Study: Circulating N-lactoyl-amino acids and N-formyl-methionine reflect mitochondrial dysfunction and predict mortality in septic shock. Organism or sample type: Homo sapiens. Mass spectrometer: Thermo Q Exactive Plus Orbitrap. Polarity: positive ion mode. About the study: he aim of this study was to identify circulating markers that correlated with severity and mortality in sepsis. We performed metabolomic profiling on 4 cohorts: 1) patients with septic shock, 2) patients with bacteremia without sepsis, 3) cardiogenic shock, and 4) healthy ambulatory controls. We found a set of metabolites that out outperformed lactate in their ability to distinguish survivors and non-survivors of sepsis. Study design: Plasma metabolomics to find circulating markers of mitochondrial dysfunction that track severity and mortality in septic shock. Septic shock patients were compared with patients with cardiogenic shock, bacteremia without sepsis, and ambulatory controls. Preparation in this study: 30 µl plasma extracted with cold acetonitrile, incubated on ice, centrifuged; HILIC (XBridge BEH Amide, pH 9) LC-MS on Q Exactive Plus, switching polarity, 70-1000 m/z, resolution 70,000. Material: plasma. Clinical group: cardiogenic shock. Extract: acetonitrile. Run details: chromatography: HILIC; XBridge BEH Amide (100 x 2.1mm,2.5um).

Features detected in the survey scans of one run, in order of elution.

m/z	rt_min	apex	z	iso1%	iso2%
226.155	5.32	6.8e4	-	-	-
230.151	5.32	5.9e4	-	-	-
148.043	5.34	1.2e6	1	5	-
233.063	5.34	7.8e5	-	-	-
548.291	5.34	7.2e5	1	29	-
88.076	5.34	7.1e5	-	-	-
212.999	5.34	6.2e5	-	-	-
146.081	5.34	5.5e5	-	-	-
252.143	5.34	3.6e5	2	22	-
195.038	5.34	3.5e5	-	-	-
230.186	5.34	3.0e5	-	-	-
381.028	5.34	2.7e5	-	-	-
93.065	5.34	2.6e5	-	-	-
75.055	5.34	1.9e5	-	-	-
184.057	5.34	1.5e5	-	-	-
187.144	5.34	1.3e5	-	-	-
307.026	5.34	1.3e5	-	-	-
175.144	5.34	1.2e5	-	-	-
76.076	5.34	9.0e4	-	-	-
190.119	5.34	6.9e4	-	-	-
309.131	5.34	6.6e4	-	-	-
104.992	5.34	6.5e4	-	-	-
168.066	5.34	6.3e4	-	-	-
504.265	5.36	5.9e5	-	-	-
283.094	5.36	4.4e5	-	-	-
588.286	5.36	4.2e5	-	-	-
159.076	5.36	3.7e5	-	-	-
245.107	5.36	3.3e5	-	-	-
131.082	5.36	3.1e5	-	-	-
407.221	5.36	2.7e5	-	-	-
279.048	5.36	2.3e5	-	-	-
129.055	5.36	1.2e5	-	-	-
326.127	5.36	1.1e5	-	-	-
216.123	5.36	7.5e4	-	-	-
166.086	5.38	7.4e5	1	9	-
219.026	5.38	7.1e5	-	-	-
244.947	5.38	4.2e5	-	-	-
225.047	5.38	4.2e5	-	-	-
375.098	5.38	1.4e5	-	-	-
158.021	5.40	4.8e5	-	-	-
203.139	5.40	4.6e5	-	-	-
162.899	5.40	2.2e5	-	-	-
78.956	5.40	1.9e5	-	-	-
176.128	5.40	9.1e4	-	-	-
198.053	5.42	4.5e5	-	-	-
376.787	5.42	3.8e5	-	-	-
120.966	5.42	3.0e5	-	-	-
476.744	5.42	1.7e5	-	-	-
338.832	5.42	6.5e4	-	-	-
182.058	5.44	1.0e6	-	-	-
242.079	5.44	5.4e5	-	-	-
179.982	5.44	4.3e5	-	-	-
279.110	5.44	4.3e5	-	-	-
136.921	5.44	1.8e5	-	-	-
414.762	5.44	1.3e5	-	-	-
218.042	5.44	1.1e5	-	-	-
123.920	5.44	1.1e5	-	-	-
212.956	5.44	9.5e4	-	-	-
374.809	5.46	8.2e5	-	-	-
472.785	5.46	7.2e5	-	-	-
630.781	5.46	4.9e5	-	-	-
428.795	5.46	4.7e5	-	-	-
512.874	5.46	4.0e5	-	-	-
256.982	5.46	4.0e5	-	-	-
274.909	5.46	3.9e5	-	-	-
214.084	5.46	3.8e5	-	-	-
474.783	5.46	3.5e5	-	-	-
766.713	5.46	3.4e5	-	-	-
376.806	5.46	3.3e5	-	-	-
706.694	5.46	3.1e5	-	-	-
84.911	5.46	3.1e5	-	-	-
532.806	5.46	3.0e5	-	-	-
356.855	5.46	2.8e5	-	-	-
166.951	5.46	2.8e5	-	-	-
365.087	5.46	2.5e5	-	-	-
624.749	5.46	2.5e5	-	-	-
688.719	5.46	2.1e5	-	-	-
686.727	5.46	2.1e5	-	-	-
263.002	5.46	1.9e5	-	-	-
526.772	5.46	1.9e5	-	-	-
114.893	5.46	1.8e5	-	-	-
632.759	5.46	1.8e5	-	-	-
902.648	5.46	1.7e5	-	-	-
513.053	5.46	1.6e5	-	-	-
86.909	5.46	1.6e5	-	-	-
454.832	5.46	1.6e5	-	-	-
79.990	5.46	1.4e5	-	-	-
178.865	5.46	1.2e5	-	-	-
314.845	5.46	1.1e5	-	-	-
552.809	5.46	9.7e4	-	-	-
634.739	5.46	9.1e4	-	-	-
180.966	5.46	8.9e4	-	-	-
634.761	5.46	8.5e4	-	-	-
96.934	5.46	8.5e4	-	-	-
258.980	5.46	7.9e4	-	-	-
318.878	5.48	1.2e6	1	12	29
628.802	5.48	1.1e6	1	15	44
486.837	5.48	1.1e6	1	13	43
530.827	5.48	9.5e5	1	12	47
822.779	5.48	8.8e5	1	13	69
532.844	5.48	8.5e5	1	16	10
434.867	5.48	8.0e5	-	-	-
220.901	5.48	7.8e5	-	-	-
112.896	5.48	7.6e5	-	-	-
630.823	5.48	7.5e5	1	13	-
414.897	5.48	7.2e5	-	-	-
862.713	5.48	7.0e5	1	22	83
138.919	5.48	6.8e5	-	-	-
584.814	5.48	6.3e5	-	-	-
194.905	5.48	5.8e5	-	-	-
960.691	5.48	4.6e5	-	-	-
388.860	5.48	4.5e5	-	-	-
962.686	5.48	3.8e5	-	-	-
376.825	5.48	3.8e5	-	-	-
804.671	5.48	3.5e5	-	-	-
608.717	5.48	3.5e5	-	-	-
90.055	5.48	3.5e5	-	-	-
570.761	5.48	3.4e5	-	-	-
670.736	5.48	2.9e5	-	-	-
586.812	5.48	2.9e5	-	-	-
716.747	5.48	2.9e5	-	-	-
294.879	5.48	2.8e5	-	-	-
920.755	5.48	2.8e5	-	-	-
432.851	5.48	2.8e5	-	-	-
922.753	5.48	2.8e5	-	-	-
610.717	5.48	2.7e5	-	-	-
637.739	5.48	2.6e5	-	-	-
728.800	5.48	2.6e5	-	-	-
687.724	5.48	2.6e5	-	-	-
736.713	5.48	2.5e5	-	-	-
638.736	5.48	2.4e5	-	-	-
138.933	5.48	2.3e5	-	-	-
390.858	5.48	2.3e5	-	-	-
514.832	5.48	2.2e5	-	-	-
715.747	5.48	2.1e5	-	-	-
785.701	5.48	2.1e5	-	-	-
632.782	5.48	2.1e5	1	53	58
588.750	5.48	2.0e5	-	-	-
185.939	5.48	1.9e5	-	-	-
826.774	5.48	1.9e5	-	-	-
806.668	5.48	1.9e5	-	-	-
222.899	5.48	1.9e5	-	-	-
589.746	5.48	1.8e5	-	-	-
612.809	5.48	1.8e5	-	-	-
169.961	5.48	1.8e5	-	-	-
416.894	5.48	1.7e5	-	-	-
834.690	5.48	1.7e5	-	-	-
140.942	5.48	1.7e5	-	-	-
572.759	5.48	1.7e5	-	-	-
735.716	5.48	1.6e5	-	-	-
276.868	5.48	1.6e5	-	-	-
572.780	5.48	1.6e5	-	-	-
534.804	5.48	1.5e5	-	-	-
617.771	5.48	1.5e5	-	-	-
83.222	5.48	1.4e5	-	-	-
883.678	5.48	1.4e5	-	-	-
612.849	5.48	1.4e5	-	-	-
110.027	5.48	1.4e5	-	-	-
708.692	5.48	1.3e5	-	-	-
490.833	5.48	1.3e5	-	-	-
614.807	5.48	1.2e5	-	-	-
514.872	5.48	1.2e5	-	-	-
158.040	5.48	1.1e5	-	-	-
355.012	5.48	1.0e5	-	-	-
358.813	5.48	1.0e5	-	-	-
932.666	5.48	9.4e4	-	-	-
182.888	5.48	9.3e4	-	-	-
276.908	5.48	8.3e4	-	-	-
358.853	5.48	7.7e4	-	-	-
534.823	5.48	7.4e4	-	-	-
196.961	5.48	6.9e4	-	-	-
180.871	5.50	1.1e6	-	-	-
336.871	5.50	5.1e5	-	-	-
207.977	5.50	5.1e5	-	-	-
77.927	5.50	4.9e5	-	-	-
610.851	5.50	3.2e5	-	-	-
109.917	5.50	2.9e5	-	-	-
265.035	5.50	2.8e5	-	-	-
474.802	5.50	2.6e5	-	-	-
618.769	5.50	2.5e5	-	-	-
717.741	5.50	2.1e5	-	-	-
737.712	5.50	2.0e5	-	-	-
416.855	5.50	1.9e5	-	-	-
308.849	5.50	1.8e5	-	-	-
98.926	5.50	1.8e5	-	-	-
236.903	5.50	1.6e5	-	-	-
768.713	5.50	1.5e5	-	-	-
669.739	5.50	1.4e5	-	-	-
315.879	5.50	1.2e5	-	-	-
722.725	5.50	9.9e4	-	-	-
79.925	5.50	8.4e4	-	-	-
562.882	5.52	8.9e5	-	-	-
132.066	5.52	8.7e5	-	-	-
404.865	5.52	7.8e5	-	-	-
557.874	5.52	6.9e5	-	-	-
136.933	5.52	6.6e5	-	-	-
464.905	5.52	6.6e5	-	-	-
655.851	5.52	5.5e5	-	-	-
459.897	5.52	5.0e5	-	-	-
756.838	5.52	4.3e5	-	-	-
136.994	5.52	3.6e5	-	-	-
698.796	5.52	3.5e5	-	-	-
559.873	5.52	3.3e5	-	-	-
589.910	5.52	2.8e5	-	-	-
136.888	5.52	2.6e5	-	-	-
368.926	5.52	2.3e5	-	-	-
401.855	5.52	2.2e5	-	-	-
758.839	5.52	2.0e5	-	-	-
854.814	5.52	1.8e5	-	-	-
461.895	5.52	1.5e5	-	-	-
856.813	5.52	1.5e5	-	-	-
700.794	5.52	1.4e5	-	-	-
504.822	5.52	1.3e5	-	-	-
499.832	5.52	1.3e5	-	-	-
964.666	5.52	1.2e5	-	-	-
189.123	5.52	1.1e5	-	-	-
564.881	5.52	9.7e4	-	-	-
406.844	5.52	9.4e4	-	-	-
564.861	5.52	9.1e4	-	-	-
176.798	5.52	7.8e4	-	-	-
322.920	5.54	1.0e6	-	-	-
298.990	5.54	8.5e5	-	-	-
396.967	5.54	7.9e5	-	-	-
224.943	5.54	6.3e5	-	-	-
690.898	5.54	5.8e5	-	-	-
393.957	5.54	5.1e5	-	-	-
295.980	5.54	5.0e5	-	-	-
502.842	5.54	4.2e5	-	-	-
319.910	5.54	4.0e5	-	-	-
324.918	5.54	3.7e5	-	-	-
592.921	5.54	3.7e5	-	-	-
687.887	5.54	3.7e5	-	-	-
136.949	5.54	3.1e5	-	-	-
306.889	5.54	3.0e5	-	-	-
494.944	5.54	2.9e5	-	-	-
657.851	5.54	2.9e5	-	-	-
692.897	5.54	2.6e5	-	-	-
796.773	5.54	2.6e5	-	-	-
366.910	5.54	2.3e5	-	-	-
518.874	5.54	2.3e5	-	-	-
172.973	5.54	2.1e5	-	-	-
406.863	5.54	2.1e5	-	-	-
491.934	5.54	1.9e5	-	-	-
221.933	5.54	1.9e5	-	-	-
420.897	5.54	1.6e5	-	-	-
660.838	5.54	1.6e5	-	-	-
894.749	5.54	1.5e5	-	-	-
662.859	5.54	1.4e5	-	-	-
695.784	5.54	1.3e5	-	-	-
464.887	5.54	1.3e5	-	-	-
520.872	5.54	1.1e5	-	-	-
662.817	5.54	1.0e5	-	-	-
354.957	5.54	1.0e5	-	-	-
362.855	5.54	9.2e4	-	-	-
757.676	5.54	7.0e4	-	-	-
376.017	5.56	5.6e5	-	-	-
473.994	5.56	3.6e5	-	-	-
571.971	5.56	2.2e5	-	-	-
600.819	5.56	2.1e5	-	-	-
373.007	5.56	1.9e5	-	-	-
669.948	5.56	1.9e5	-	-	-
562.863	5.56	1.8e5	-	-	-
410.048	5.56	1.7e5	-	-	-
504.840	5.56	1.4e5	-	-	-
767.925	5.56	1.4e5	-	-	-
196.060	5.56	1.2e5	-	-	-
136.926	5.56	1.0e5	-	-	-
539.935	5.58	8.0e5	-	-	-
216.042	5.58	7.7e5	-	-	-
152.022	5.58	6.9e5	-	-	-
308.984	5.58	5.5e5	-	-	-
403.942	5.58	4.5e5	-	-	-
176.868	5.58	4.4e5	-	-	-
637.911	5.58	4.2e5	-	-	-
213.005	5.58	3.9e5	-	-	-
443.956	5.58	3.6e5	-	-	-
155.041	5.58	3.1e5	-	-	-
307.963	5.58	3.1e5	-	-	-
735.888	5.58	2.9e5	-	-	-
541.933	5.58	2.2e5	-	-	-
639.911	5.58	2.0e5	-	-	-
737.887	5.58	1.9e5	-	-	-
293.885	5.58	1.5e5	-	-	-
534.785	5.58	1.0e5	-	-	-
234.876	5.58	6.2e4	-	-	-
241.095	5.60	7.7e5	-	-	-
203.139	5.60	6.3e5	-	-	-
279.051	5.60	5.0e5	-	-	-
176.869	5.60	4.4e5	-	-	-
176.884	5.60	4.3e5	-	-	-
668.736	5.60	4.0e5	-	-	-
121.923	5.60	3.5e5	-	-	-
336.852	5.60	2.7e5	-	-	-
136.962	5.60	2.5e5	-	-	-
136.950	5.60	2.3e5	-	-	-
351.068	5.60	2.2e5	-	-	-
138.934	5.60	1.7e5	-	-	-
301.970	5.60	1.6e5	-	-	-
367.150	5.60	1.6e5	-	-	-
510.740	5.60	1.4e5	-	-	-
140.918	5.60	1.2e5	-	-	-
203.175	5.60	8.3e4	-	-	-
405.078	5.62	1.0e6	-	-	-
332.817	5.62	4.4e5	-	-	-
178.880	5.62	4.4e5	-	-	-
200.077	5.62	3.8e5	-	-	-
474.764	5.62	2.6e5	-	-	-
670.715	5.62	2.3e5	-	-	-
300.043	5.62	2.0e5	-	-	-
398.020	5.62	1.6e5	-	-	-
572.740	5.62	1.5e5	-	-	-
476.762	5.62	1.3e5	-	-	-
251.019	5.62	1.1e5	-	-	-
208.118	5.64	8.7e5	-	-	-
396.022	5.64	6.3e5	-	-	-
412.764	5.64	3.5e5	-	-	-
210.122	5.64	3.3e5	-	-	-
276.927	5.64	1.9e5	-	-	-
94.927	5.64	1.5e5	-	-	-
118.061	5.64	1.4e5	-	-	-
205.085	5.64	1.2e5	-	-	-
78.956	5.64	1.0e5	-	-	-
97.040	5.64	7.6e4	-	-	-
314.787	5.66	9.9e5	-	-	-
232.842	5.66	9.9e5	-	-	-
531.334	5.66	6.6e5	-	-	-
276.831	5.66	6.6e5	-	-	-
178.951	5.66	5.2e5	-	-	-
376.787	5.66	5.1e5	-	-	-
175.108	5.66	3.7e5	-	-	-
234.840	5.66	3.0e5	-	-	-
476.743	5.66	2.7e5	-	-	-
201.066	5.66	2.2e5	-	-	-
378.786	5.66	1.8e5	-	-	-
213.063	5.66	1.7e5	-	-	-
293.954	5.66	1.6e5	-	-	-
372.752	5.66	1.1e5	-	-	-
338.831	5.66	1.0e5	-	-	-
391.283	5.66	8.7e4	-	-	-
222.940	5.68	8.0e5	-	-	-
260.896	5.68	3.6e5	-	-	-
414.743	5.68	3.3e5	-	-	-
316.785	5.68	3.3e5	-	-	-
233.933	5.68	3.0e5	-	-	-
237.181	5.68	2.9e5	-	-	-
392.967	5.68	2.4e5	-	-	-
370.753	5.68	2.2e5	-	-	-
278.829	5.68	1.8e5	-	-	-
638.698	5.68	1.4e5	-	-	-
676.655	5.68	1.2e5	-	-	-
478.741	5.68	1.1e5	-	-	-
72.081	5.68	1.0e5	-	-	-
124.039	5.68	8.5e4	-	-	-
146.081	5.68	7.9e4	-	-	-
102.055	5.70	9.0e5	-	-	-
163.110	5.70	8.3e5	-	-	-
172.166	5.70	7.3e5	-	-	-
74.060	5.70	6.6e5	-	-	-
102.091	5.70	5.9e5	-	-	-
124.087	5.70	5.9e5	-	-	-
355.011	5.70	5.5e5	-	-	-
118.086	5.70	4.1e5	-	-	-
103.039	5.70	3.5e5	-	-	-
246.237	5.70	3.5e5	-	-	-
160.133	5.70	3.4e5	-	-	-
111.148	5.70	2.4e5	-	-	-
125.071	5.70	1.4e5	-	-	-
241.154	5.72	5.3e5	-	-	-
230.030	5.72	4.9e5	-	-	-
204.123	5.72	2.6e5	-	-	-
122.071	5.72	2.5e5	-	-	-
194.117	5.72	1.4e5	-	-	-
125.021	5.74	1.2e6	-	-	-
146.925	5.74	1.1e6	-	-	-
382.949	5.74	9.7e5	-	-	-
78.046	5.74	9.0e5	-	-	-
122.964	5.74	7.2e5	-	-	-
274.910	5.74	5.1e5	-	-	-
76.039	5.74	4.8e5	-	-	-
339.038	5.74	4.3e5	-	-	-
265.112	5.74	3.8e5	-	-	-
414.897	5.74	3.4e5	-	-	-
330.139	5.74	1.2e5	-	-	-
244.005	5.75	1.1e6	-	-	-
472.939	5.75	9.5e5	-	-	-
337.035	5.75	9.0e5	-	-	-
137.029	5.75	8.6e5	-	-	-
204.967	5.75	7.7e5	-	-	-
554.942	5.75	7.5e5	-	-	-
128.948	5.75	6.5e5	-	-	-
291.127	5.75	6.3e5	-	-	-
301.990	5.75	5.9e5	-	-	-
182.058	5.75	5.8e5	-	-	-
282.071	5.75	5.8e5	-	-	-
166.084	5.75	5.0e5	-	-	-
134.019	5.75	4.1e5	-	-	-
328.035	5.75	3.7e5	-	-	-
299.983	5.75	3.6e5	-	-	-
430.103	5.75	2.9e5	-	-	-
270.956	5.75	2.5e5	-	-	-
